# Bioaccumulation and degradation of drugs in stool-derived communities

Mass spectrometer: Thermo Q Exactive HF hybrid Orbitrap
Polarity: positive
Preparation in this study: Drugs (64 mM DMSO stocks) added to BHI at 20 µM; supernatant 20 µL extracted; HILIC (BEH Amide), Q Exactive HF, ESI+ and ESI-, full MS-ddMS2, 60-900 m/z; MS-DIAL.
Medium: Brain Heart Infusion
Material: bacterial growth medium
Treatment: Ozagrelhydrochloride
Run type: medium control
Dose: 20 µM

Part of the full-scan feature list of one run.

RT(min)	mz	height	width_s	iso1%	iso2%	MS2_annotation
0.34	144.9821	2.3e8	1	4	45
0.34	103.9558	1.9e7	1	-	-
0.34	121.9663	1.6e7	1	-	-
0.34	111.0919	1.4e7	1	6	-
0.34	139.1230	1.3e7	1	7	-
0.34	114.0915	9.0e6	1	5	-
0.34	184.1808	7.6e6	1	7	-
0.34	182.9851	1.3e8	7	4	16
0.34	214.0895	1.2e8	1	10	4
0.34	287.8888	3.5e7	2	7	10
0.34	113.9639	3.3e7	1	2	-
0.34	159.9691	2.8e7	2	3	6
0.34	328.9154	2.6e7	3	9	11
0.34	305.8993	1.6e7	1	8	10
0.34	163.1329	1.1e7	12	-	-
0.34	132.1019	8.2e6	2	11	-
0.34	180.9898	7.4e6	7	-	-
0.34	359.8185	7.0e6	1	9	-
0.34	139.9633	6.2e6	2	4	-
0.34	102.1280	5.5e6	2	-	-	C6H16N+
0.35	186.9810	7.2e6	6	-	-
0.35	139.9879	5.5e6	6	-	-
0.37	138.9954	1.2e7	7	5	2
0.37	385.2455	2.2e7	2	21	8	C19H37N4S2+
0.38	569.4060	6.1e6	2	35	-
0.39	459.2405	5.9e6	2	29	-
0.40	431.2092	5.9e6	2	-	-
0.41	137.1074	1.9e7	2	-	-	C8H13N2+
0.41	437.1935	1.2e7	1	-	-
0.41	199.1126	9.4e6	2	-	-
0.41	362.2902	9.0e6	2	-	-
0.41	390.3215	8.9e6	2	21	-
0.41	327.2530	5.3e6	2	-	-
0.41	432.2382	1.7e8	2	27	4
0.41	415.2116	7.6e7	2	26	4
0.41	123.0918	1.7e7	1	9	-	C7H11N2+
0.41	119.0857	7.7e6	1	-	-
0.41	460.2695	7.4e6	2	30	-
0.42	109.0763	8.8e7	2	7	1	C6H9N2+
0.42	461.2946	1.3e7	2	28	-
0.43	211.1441	1.1e8	2	12	1
0.43	110.0203	3.1e7	2	-	-
0.43	328.9154	2.1e7	2	11	13
0.43	352.0955	1.7e7	2	16	-
0.43	121.0683	1.5e7	2	5	5	C5H13OS+
0.43	287.8888	1.3e7	2	8	9
0.43	102.1280	1.1e7	4	6	-	C6H16N+
0.43	113.9639	8.7e6	2	-	-
0.43	111.0919	6.7e6	2	-	-
0.43	167.1179	6.6e6	3	8	-
0.43	180.1019	6.0e6	3	9	-
0.43	305.8994	5.9e6	2	9	16
0.43	84.0812	5.8e6	2	-	-
0.43	154.9902	5.4e6	7	-	-
0.43	193.1700	5.2e6	2	-	-
0.43	245.1285	7.0e7	2	14	1
0.43	197.1285	4.7e7	7	10	-
0.43	345.0533	1.0e7	2	18	-
0.43	265.0972	7.8e6	2	15	-
0.43	338.0798	7.7e6	5	14	-
0.43	60.0449	6.9e6	9	-	-
0.44	132.1020	9.6e6	6	-	-
0.44	156.1020	8.9e6	6	8	-	C8H14NO2+
0.44	144.0478	8.4e6	5	10	3
0.44	329.0253	4.7e6	4	18	-
0.45	229.1006	2.7e7	4	9	-	C10H17N2O2S+
0.45	152.0707	9.5e6	7	8	-	C8H10NO2+
0.45	105.0371	6.4e6	5	-	-
0.45	284.1394	5.3e6	2	-	-
0.45	153.1023	1.3e7	6	8	-	C8H13N2O+
0.46	165.1023	1.2e7	3	10	-	C9H13N2O+
0.46	114.0916	5.1e6	6	8	-
0.47	142.0863	1.1e7	6	8	-
0.47	96.0447	6.8e6	6	5	-	C5H6NO+
0.49	132.1020	1.1e7	18	-	-	C6H14NO2+
0.50	93.0372	6.4e6	1	-	-
0.50	125.0711	5.3e6	9	7	-	C6H9N2O+
0.51	241.1547	1.2e7	4	14	-	C12H21N2O3+
0.51	202.1438	7.6e6	3	11	-	C10H20NO3+
0.51	98.5124	6.7e6	5	-	-
0.52	93.0372	1.7e7	2	4	5
0.53	139.0866	3.7e7	5	8	-	C7H11N2O+
0.53	195.1129	1.4e7	4	12	-	C10H15N2O2+
0.53	110.0203	1.1e7	6	-	-
0.53	79.0216	1.9e7	1	-	-
0.53	227.1391	7.8e6	4	12	-	C11H19N2O3+
0.53	181.0972	6.0e6	4	9	-	C9H13N2O2+
0.54	86.0604	2.5e7	2	4	-	C4H8NO+
0.54	430.2008	1.1e7	2	20	-	C19H32N3O6S+
0.54	114.0552	7.4e6	4	5	-	C5H8NO2+
0.55	100.0760	1.2e8	4	6	-
0.55	261.1234	1.3e7	3	-	-	cyclo(tyrosyl-prolyl), C14H16N2O3 [M+H]+
0.55	361.0482	7.3e6	2	16	-
0.56	79.0216	1.2e9	1	1	6
0.56	219.9726	5.8e7	3	4	4
0.56	178.9460	1.8e7	4	-	-
0.56	257.1431	6.0e6	9	18	-	C11H21N4OS+
0.56	128.5138	4.7e6	1	-	-
0.56	287.1965	5.1e6	3	17	-
0.58	61.0112	1.6e7	2	-	-
0.58	135.4995	5.7e6	3	-	-
0.58	178.0896	5.1e6	3	-	-
0.58	79.0216	4.8e9	2	3	6
0.59	79.0216	4.9e9	2	2	6
0.59	256.9599	7.1e7	5	7	7
0.59	80.0210	4.5e7	6	3	19
0.59	63.9982	2.5e7	3	-	-
0.61	157.0352	6.3e8	5	4	9	C4H13O2S2+
0.61	144.9878	1.9e7	4	-	-
0.61	158.0346	1.2e7	4	-	-
0.62	79.0216	4.9e9	3	0	6
0.64	123.0554	1.1e8	4	7	-	Nicotinamide, C6H6N2O [M+H]+
0.65	120.0479	1.0e7	8	-	-
0.65	79.0089	2.2e7	3	-	-
0.65	183.1128	7.2e6	7	-	-	C9H15N2O2+
0.66	110.0603	3.8e7	8	-	-	C6H8NO+
0.67	261.1234	2.2e7	4	19	-
0.68	169.0972	7.9e6	6	10	-	C8H13N2O2+
0.69	126.0551	1.0e7	5	5	-	C6H8NO2+
0.69	199.1078	9.8e6	4	10	-
0.69	218.1387	6.3e6	5	12	-	C10H20NO4+
0.69	80.0211	1.3e7	3	-	-
0.70	167.0816	6.4e6	4	-	-	C8H11N2O2+
0.71	86.0604	9.3e6	1	-	-
0.71	79.0092	6.2e6	2	-	-
0.71	227.1391	4.8e6	7	12	-
0.71	155.0815	8.0e6	4	8	-
0.73	86.0605	3.4e7	2	4	-
0.73	146.0812	2.5e7	3	6	-	C6H12NO3+
0.73	102.1280	6.9e6	8	-	-	C6H16N+
0.73	79.0216	6.9e8	3	-	-
0.74	81.0174	3.5e7	4	-	-
0.75	193.1700	7.4e6	7	14	-	C12H21N2+
0.77	179.1543	1.4e7	5	12	-
0.77	98.0604	7.7e6	4	5	-
0.77	182.1289	7.5e6	8	9	-	C9H16N3O+
0.77	169.0761	5.1e6	3	-	-
0.78	141.9586	8.5e6	16	4	-
0.78	80.0250	6.6e6	2	-	-
0.78	110.0203	5.2e6	11	-	-
0.79	140.0706	9.6e6	5	-	-	C7H10NO2+
0.79	182.9852	3.2e7	18	5	12
0.79	314.2074	1.3e7	5	16	2
0.80	213.1386	8.5e6	6	15	16	C14H17N2+
0.80	80.0250	5.5e6	5	-	-
0.82	185.0969	4.8e6	4	9	-
0.82	165.1387	2.9e7	5	10	-	C10H17N2+
0.82	191.1543	1.1e7	4	13	-	C12H19N2+
0.84	151.1230	1.8e7	2	-	-	C9H15N2+
0.84	293.1132	7.4e6	4	-	-
0.86	199.1229	1.0e7	6	14	-	C13H15N2+
0.86	185.0921	7.3e6	5	8	-
0.86	298.0969	8.8e7	6	11	4	5'-methylthioadenosine, C11H15N5O3S [M+H]+
0.86	250.1162	7.0e6	4	11	-
0.86	157.0972	6.3e6	5	8	-	C7H13N2O2+
0.88	79.0217	1.2e8	8	-	-
0.88	228.1343	6.4e7	6	10	-	C10H18N3O3+
0.89	151.1230	3.5e7	5	9	-	C9H15N2+
0.89	211.1077	1.2e7	6	11	-	C10H15N2O3+
0.89	124.0871	7.1e6	18	-	-	C6H10N3+
0.89	213.1234	6.6e6	10	12	-	C10H17N2O3+
0.91	185.1073	9.7e6	6	13	-	C12H13N2+
0.92	243.1341	9.3e6	6	13	-	C11H19N2O4+
0.92	262.1187	5.8e6	7	18	-	C13H16N3O3+
0.95	186.0761	7.1e6	7	9	-	C8H12NO4+
0.95	61.0402	5.7e6	5	-	-
0.96	183.0916	5.6e6	6	-	-
0.97	242.0999	5.5e6	5	9	-
0.98	220.1179	5.8e7	5	10	1	pantothenic acid, C9H17NO5 [M+H]+
1.00	124.0870	7.3e6	2	-	-
1.01	242.1499	7.9e7	9	9	1
1.01	199.1077	3.9e7	7	10	1	C9H15N2O3+
1.01	225.1234	1.5e7	10	11	-	C11H17N2O3+
1.01	264.1319	1.3e7	9	13	-
1.03	411.2602	2.5e7	6	21	4	C20H35N4O5+
1.03	132.1020	2.0e7	5	6	-	C6H14NO2+
1.03	175.1077	1.3e7	4	9	-
1.03	185.0920	1.3e7	6	9	-	C8H13N2O3+
1.03	330.2023	1.2e7	10	15	-	C15H28N3O5+
1.03	86.0968	6.0e6	4	8	-	C5H12N+
1.03	255.0062	5.7e6	5	8	10
1.04	214.1185	1.3e7	6	9	-	C9H16N3O3+
1.04	276.1342	8.2e6	7	16	-	C14H18N3O3+
1.04	427.2550	7.6e6	10	23	5	C20H35N4O6+
1.05	140.0818	6.9e6	7	-	-	C6H10N3O+
1.07	124.0394	3.3e7	5	7	-	C6H6NO2+
1.07	229.0864	5.5e6	2	-	-
1.07	102.1280	1.0e7	22	7	-	C6H16N+
1.07	124.0870	7.8e6	8	-	-	C6H10N3+
1.07	246.0906	4.8e6	7	-	-	C9H16N3O3S+
1.09	227.1026	3.3e7	5	11	29
1.10	229.0970	1.3e9	4	15	1	Ozagrel, C13H12N2O2 [M+H]+
1.10	161.0597	6.3e7	4	11	-
1.10	230.0947	9.6e6	5	-	-
1.10	209.0921	7.3e6	8	-	-	C10H13N2O3+
1.10	115.0544	7.1e6	4	9	-
1.10	195.1492	6.0e6	8	-	-	C11H19N2O+
1.12	150.0774	5.1e6	9	8	-
1.13	79.0216	5.1e7	4	-	-
1.13	229.1178	5.7e6	6	16	-
1.15	170.0812	2.0e7	7	9	-	C8H12NO3+
1.15	178.1338	1.0e7	6	11	-	C10H16N3+
1.15	212.1030	7.0e7	6	9	1	C9H14N3O3+
1.15	195.0765	2.6e7	6	10	-	C9H11N2O3+
1.16	171.0764	6.0e6	4	8	-
1.17	226.1186	1.8e7	6	12	-	C10H16N3O3+
1.17	184.1081	1.1e7	8	8	-	C8H14N3O2+
1.17	123.0918	7.7e6	4	-	-	C7H11N2+
1.17	181.0971	7.6e6	8	11	-	C9H13N2O2+
1.18	246.0990	6.2e6	7	7	-
1.20	245.0955	5.9e7	8	-	-
1.21	137.1074	3.7e7	8	9	-	C8H13N2+
1.21	88.1125	6.5e6	33	-	-	C5H14N+
1.21	79.0217	4.3e7	3	-	-
1.21	149.1074	8.9e6	7	9	-	C9H13N2+
1.23	79.0217	3.8e7	2	-	-
1.24	132.1020	8.4e6	7	-	-	C6H14NO2+
1.24	111.0919	5.0e6	8	-	-	C6H11N2+
1.25	124.0871	1.0e7	11	-	-	C6H10N3+
1.26	276.1344	4.3e7	9	15	1	C14H18N3O3+
1.26	259.1078	5.5e6	8	-	-
1.27	228.1343	9.0e6	9	10	-	C10H18N3O3+
1.29	86.0604	1.1e7	4	5	-	C4H8NO+
1.30	147.0764	9.7e6	5	5	-
1.30	206.1024	1.7e7	7	8	1	C8H16NO5+
1.31	132.1020	8.6e6	2	-	-	C6H14NO2+
1.34	183.1129	7.7e6	13	10	-
1.34	342.2025	5.2e6	12	-	-	C16H28N3O5+
1.34	79.0217	3.1e7	9	-	-
1.37	123.0918	3.1e7	8	8	-	C7H11N2+
1.37	124.0870	1.0e7	3	-	-
1.37	167.1179	5.9e6	8	-	-	C9H15N2O+
1.38	135.0918	8.4e6	7	9	-
1.41	227.1026	2.8e7	5	10	-
1.42	88.1125	6.2e6	2	-	-	C5H14N+
1.43	124.0871	1.1e7	2	-	-	C6H10N3+
1.43	198.1853	8.0e6	117	-	-	C12H24NO+
1.43	427.2552	7.2e6	7	23	4	C20H35N4O6+
1.43	234.0850	6.4e6	7	10	-	C9H13N3NaO3+
1.43	196.1696	1.9e7	115	12	1	C12H22NO+
1.43	132.1020	7.9e6	4	-	-
1.45	212.1030	7.6e7	8	9	-	C9H14N3O3+
1.45	158.0812	3.5e7	4	7	-	C7H12NO3+
1.45	124.0871	1.0e7	3	-	-	C6H10N3+
1.45	195.0765	5.2e6	8	9	-	C9H11N2O3+
1.49	132.1020	7.8e6	4	-	-	C6H14NO2+
1.56	245.0955	3.8e7	8	11	4	C10H17N2O3S+
1.56	184.0638	3.6e7	7	5	4	C5H14NO4S+
1.56	88.1125	1.6e7	9	6	-	C5H14N+
1.56	124.0871	1.3e7	7	6	-	C6H10N3+
1.56	226.1186	1.4e7	7	11	-	C10H16N3O3+
1.58	105.0701	1.5e7	2	-	-	C8H9+
1.60	109.0763	2.0e7	14	7	-	C6H9N2+
1.60	132.1020	7.1e6	5	-	-	C6H14NO2+
1.60	319.1183	5.1e6	3	11	4
1.60	137.0651	1.6e7	2	-	-
1.63	328.1867	1.0e7	5	17	-	C15H26N3O5+
1.64	136.0618	4.1e8	5	5	-	C5H6N5+
1.64	378.1884	1.2e7	3	15	2
1.64	153.1022	7.2e6	7	8	-	C8H13N2O+
1.64	132.1020	7.9e6	3	-	-
1.64	194.1652	7.6e6	6	12	-	C11H20N3+
1.64	137.0589	6.8e6	5	8	-
1.65	243.1340	6.3e7	5	12	1
1.65	105.0701	2.8e7	5	9	4	C8H9+
1.65	122.0966	2.4e7	7	9	-	C8H12N+
1.65	485.2607	8.8e6	4	28	4
1.67	137.0458	5.3e7	1	-	-
1.68	219.0798	1.9e7	4	9	4	C8H15N2O3S+
1.68	206.1023	1.3e7	5	9	-	C8H16NO5+
1.68	102.1280	1.3e7	8	-	-	C6H16N+
1.68	272.1002	1.3e7	2	10	-
1.68	186.0873	5.7e6	4	8	6	C7H12N3O3+
1.70	137.0458	1.8e8	4	5	-
1.70	114.0661	8.2e6	2	-	-	C4H8N3O+
1.71	164.0819	2.8e7	4	8	-	C8H10N3O+
1.71	404.1426	3.3e7	3	16	2
1.71	67.0252	5.4e6	5	-	-
1.72	268.1040	4.7e8	5	10	1
1.72	250.1046	1.2e7	2	8	-
1.72	200.1030	9.2e6	4	-	-	C8H14N3O3+
1.72	183.0764	5.5e6	4	14	-
1.72	214.0896	3.9e7	60	11	-
1.72	95.0607	9.7e6	2	-	-
1.74	88.1124	6.8e6	3	-	-
1.74	114.0663	1.4e9	2	4	-	C4H8N3O+
1.74	227.1251	3.3e8	3	9	-	C8H15N6O2+
1.74	79.0217	2.0e7	4	-	-
1.74	115.0634	1.4e7	4	-	-
1.74	102.1280	1.4e7	4	-	-	C6H16N+
1.74	84.0812	7.1e6	5	-	-	C5H10N+
1.74	172.1193	6.9e6	4	8	-	C6H14N5O+
1.74	223.1441	6.6e6	3	11	-	C12H19N2O2+
1.74	228.1221	6.3e6	4	-	-
1.74	269.1013	5.3e6	5	-	-
1.74	381.1629	4.9e6	4	14	-
1.75	95.0607	1.6e7	3	7	-
1.76	115.0699	5.4e7	2	2	-
1.76	117.0852	7.5e6	4	-	-
1.77	129.1023	1.5e7	4	8	-	C6H13N2O+
1.77	86.0968	1.1e7	4	6	-	C5H12N+
1.77	84.0812	1.1e7	2	7	-	C5H10N+
1.77	99.0920	6.9e6	4	-	-	C5H11N2+
1.77	60.0449	6.6e6	17	-	-
1.78	102.1280	1.6e7	6	6	20	C6H16N+
1.79	105.1106	9.8e7	2	-	-
1.80	104.1072	2.6e9	4	0	-	C5H14NO [M]+
1.80	167.0927	9.2e6	5	11	-
1.81	113.1637	1.7e7	4	6	-
1.81	167.1179	5.4e6	5	9	-
1.81	104.1072	2.4e9	2	0	-	C5H14NO [M]+
1.81	105.1105	1.5e8	3	2	-
1.84	72.0812	5.5e6	4	-	-
1.85	124.0870	1.3e7	13	-	-	C6H10N3+
1.85	139.0866	4.9e6	7	-	-	C7H11N2O+
1.86	409.2443	7.0e6	3	22	-	C20H33N4O5+
1.86	140.0818	1.0e7	3	-	-
1.86	602.2643	7.3e6	7	-	-	C29H40N5O7S+
1.86	156.0767	4.8e6	3	7	-	C6H10N3O2+
1.87	211.1189	7.7e6	3	10	-	C9H15N4O2+
1.88	194.1652	1.9e7	4	12	-	C11H20N3+
1.89	88.1124	9.6e6	9	-	-
1.90	79.0216	1.8e7	16	-	-
1.90	166.0724	1.5e7	2	6	-
1.90	358.2700	8.3e6	3	22	3
1.90	88.0761	5.5e6	3	6	-
1.90	154.0723	1.6e7	3	5	-	C5H7N5O [M+H]+
1.91	277.1183	1.2e7	4	16	-
1.91	292.1291	1.1e7	3	15	-	C14H18N3O4+
1.91	156.1132	5.9e6	3	8	-	C7H14N3O+
1.92	124.0870	1.3e7	7	-	-	C6H10N3+
1.92	314.1710	8.9e6	3	12	-	C14H24N3O5+
1.92	340.1867	6.2e6	6	-	-
1.92	273.1597	4.9e6	2	18	-	C16H21N2O2+
1.92	85.1326	4.1e7	2	3	-
1.92	279.1704	1.8e7	3	15	2
1.93	85.1326	4.0e7	2	3	-
1.94	121.0649	9.2e6	3	7	-	C8H9O+
1.94	174.1125	8.6e6	3	7	-	C8H16NO3+
1.95	229.1183	7.5e7	4	11	1	C10H17N2O4+
1.95	457.2294	1.6e7	3	21	3	C20H33N4O8+
1.96	316.1292	1.8e7	3	-	-
1.97	376.2231	1.7e7	5	20	3
1.97	102.1280	5.2e6	5	-	-	C6H16N+
1.97	74.0717	3.9e7	2	2	-
1.97	255.1703	1.7e7	2	14	-	C13H23N2O3+
1.97	194.1652	1.7e7	2	10	-	C11H20N3+
1.97	183.1128	1.4e7	2	10	-
1.97	209.1284	1.1e7	3	11	-	C11H17N2O2+
1.97	132.1020	7.4e6	6	-	-
1.98	90.0917	5.0e6	2	-	-
1.99	251.1502	2.8e8	2	13	1
1.99	130.0975	2.5e8	2	0	-	C5H12N3O+
1.99	112.0871	2.5e7	2	6	-
1.99	70.0656	2.1e7	2	5	-
1.99	344.2544	1.4e7	4	19	2
1.99	131.1009	1.3e7	2	-	-
1.99	289.1546	8.8e6	2	22	-	C16H21N2O3+
2.00	127.1231	1.7e7	3	9	-	C7H15N2+
2.00	211.1441	8.6e6	4	12	-
2.00	84.0812	8.0e6	2	7	-
2.01	496.2767	4.5e7	2	25	5	C23H38N5O7+
2.02	308.1717	1.9e7	2	15	2
2.02	124.0870	4.9e6	9	-	-	C6H10N3+
2.03	112.0508	4.9e7	2	4	-
2.03	104.1073	6.7e6	7	-	-	C5H14NO [M]+
2.03	180.1495	6.6e6	3	11	-	C10H18N3+
2.03	356.2293	5.2e6	2	19	-
2.03	245.1860	1.5e8	3	13	1	C12H25N2O3+
2.03	74.0605	3.3e7	3	4	-
2.04	473.2762	3.1e7	3	27	4	C25H37N4O5+
2.04	342.2388	1.1e7	8	20	2	diprotin A, C17H31N3O4 [M+H]+
2.05	74.0605	3.3e7	2	4	-
2.05	889.4819	1.3e7	4	50	15
2.05	317.1344	9.0e6	6	17	3	C13H21N2O7+
2.06	285.1346	2.5e7	2	15	-
2.06	265.1547	7.8e6	3	14	-
2.06	318.2176	6.8e6	2	17	-
2.06	237.1346	8.3e6	2	-	-	C11H17N4O2+
2.08	308.1718	1.3e7	2	14	-
2.08	132.1020	7.5e6	8	-	-
2.08	269.1068	1.5e7	2	11	4	C11H17N4O2S+
2.08	242.1135	6.0e6	2	12	-	C10H16N3O4+
2.08	636.3394	4.8e6	3	38	9	C34H46N5O7+
2.09	279.1704	2.4e7	2	15	-
2.09	330.2388	7.3e6	4	15	-
2.10	261.0905	1.5e7	3	10	5	C10H17N2O4S+
2.10	79.0216	1.4e7	9	-	-
2.10	505.3021	9.4e6	3	27	5
2.10	318.1813	4.7e6	2	19	-
2.11	427.2915	2.2e7	3	20	4	C21H39N4O5+
2.11	661.4033	8.3e6	2	32	7	C32H53N8O7+
2.11	263.1423	6.3e6	3	13	-	C11H23N2O3S+
2.12	235.1188	1.4e9	2	12	1
2.12	237.1345	2.5e7	2	13	-	C11H17N4O2+
2.12	236.1162	1.7e7	2	-	-
2.12	469.2306	9.4e6	2	26	-	C22H29N8O4+
2.12	137.0458	7.2e6	3	4	-
2.12	230.1134	5.2e6	2	-	-
2.13	627.3499	2.6e7	4	39	7
